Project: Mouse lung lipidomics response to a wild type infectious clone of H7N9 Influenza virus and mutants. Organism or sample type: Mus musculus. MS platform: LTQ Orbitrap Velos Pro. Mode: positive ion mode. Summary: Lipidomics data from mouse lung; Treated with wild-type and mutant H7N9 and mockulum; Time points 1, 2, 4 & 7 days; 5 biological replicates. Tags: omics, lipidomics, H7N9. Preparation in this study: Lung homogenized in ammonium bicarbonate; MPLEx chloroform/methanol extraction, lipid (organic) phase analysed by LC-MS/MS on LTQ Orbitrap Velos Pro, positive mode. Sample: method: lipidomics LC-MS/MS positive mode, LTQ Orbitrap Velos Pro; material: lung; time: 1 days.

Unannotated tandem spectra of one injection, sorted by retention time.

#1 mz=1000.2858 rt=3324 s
- High (> 33 %): 429.1869 431.1365 964.7770 965.3802
- Mid (8–33 %): 223.1070 280.9979 283.1934 355.1791 357.1283 372.1616 373.1643 430.0436 447.2403 503.1492 504.0709 505.1516 948.9093
- Low (≤ 8 %): 222.0432 341.0678 371.1602 445.1264 446.4010

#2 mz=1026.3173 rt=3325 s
- High (> 33 %): 266.9697 281.0560 341.0952 355.1159 371.1350 372.0794 429.1067 430.0663 445.2868 503.0968 504.1304 964.2523
- Mid (8–33 %): 268.0054 282.0435 325.0894 342.0818 356.1866 414.9493 446.2569 520.2596 652.2961 726.2833

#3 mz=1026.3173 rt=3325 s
- High (> 33 %): 281.0214 340.9984 355.0757 429.0923 445.2091 503.1169 963.1670
- Mid (8–33 %): 267.0245 371.1188
- Low (≤ 8 %): 250.9814 297.0697 325.0324 415.1054 429.9020 444.3483 503.9496 519.1501 651.1696 725.4062 961.9191 963.8331 1007.8702

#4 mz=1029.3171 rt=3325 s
- High (> 33 %): 281.0248 355.1366 356.0688 357.1295 371.0567 429.1530 430.1168 431.1082 432.1168 446.0260 503.3304 504.2005 505.1713 506.2236 966.2692
- Mid (8–33 %): 267.0075 283.1209 341.0534 341.9993 358.1327 372.1324 373.1389

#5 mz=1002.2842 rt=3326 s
- High (> 33 %): 967.1863
- Mid (8–33 %): 283.1846 429.1344 431.1614 432.2299 433.1227 505.1834 506.3475
- Low (≤ 8 %): 267.0709 282.0567 343.0640 355.0890 356.1337 357.0869 358.1301 371.1189 373.2424 430.1959 504.3332 507.3057 521.3021 965.2981

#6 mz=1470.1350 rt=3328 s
- High (> 33 %): 734.6171 735.6111 736.5958
- Mid (8–33 %): 748.6539 749.6040 750.6697
- Low (≤ 8 %): 917.6865 918.6792 919.6865 1411.1989

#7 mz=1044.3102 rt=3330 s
- High (> 33 %): 462.3752 623.7363 788.5681 933.1788 954.5010 957.0497 981.9879 1010.6581 1025.9648 1027.0142 1029.1495
- Mid (8–33 %): 341.1453 415.1245 518.0419 733.5236 817.6509 967.2887 987.7625 1008.8932

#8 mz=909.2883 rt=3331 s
- High (> 33 %): 283.1042 649.6686 849.6317 850.6912
- Mid (8–33 %): 267.0858 283.9996 311.1990 356.1925 429.2570 430.3472 431.1899 445.1936 505.1822 577.4952 627.6385 653.4677 814.5040 822.8281 831.8867 848.6436 852.7411 890.7451

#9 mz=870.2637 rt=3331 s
- High (> 33 %): 184.0730
- Low (≤ 8 %): 90.9616 116.8581 165.1338 217.8392 243.8239 267.8508 271.8817 347.7518 348.0772 385.1543 394.8699 407.3898 437.4186 525.4459 554.5203 644.6137 668.2244 728.5662 763.0254 815.5991 817.0549

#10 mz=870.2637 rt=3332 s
- High (> 33 %): 870.2660
- Mid (8–33 %): 357.0602 821.2493 835.2067
- Low (≤ 8 %): 283.0155 355.0931 356.0417 358.0671 359.0597 360.0969 373.0564 375.0157 432.1826 433.1138 448.1241 449.1188 507.0905 508.1451 581.2510 583.3018 820.3555 852.6379

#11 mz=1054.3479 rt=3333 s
- High (> 33 %): 356.0001 429.1178 798.7012 962.6799 1037.1211 1037.8201
- Mid (8–33 %): 244.1348 341.9600 406.3603 478.3513 578.9320 757.9210 772.6425 777.5411 813.9954 816.3284 819.7292 841.9493 914.7300 980.9263 1023.8395 1026.7625

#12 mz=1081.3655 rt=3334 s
- High (> 33 %): 506.1068 816.9967 1063.0828 1064.2378 1065.0532 1081.3666
- Mid (8–33 %): 264.2575 360.2790 470.2998 497.6047 538.1371 582.4805 663.8611 705.5487 732.7076 812.5553 815.2875 884.2649 897.8772 940.1813 980.6494 1023.2446
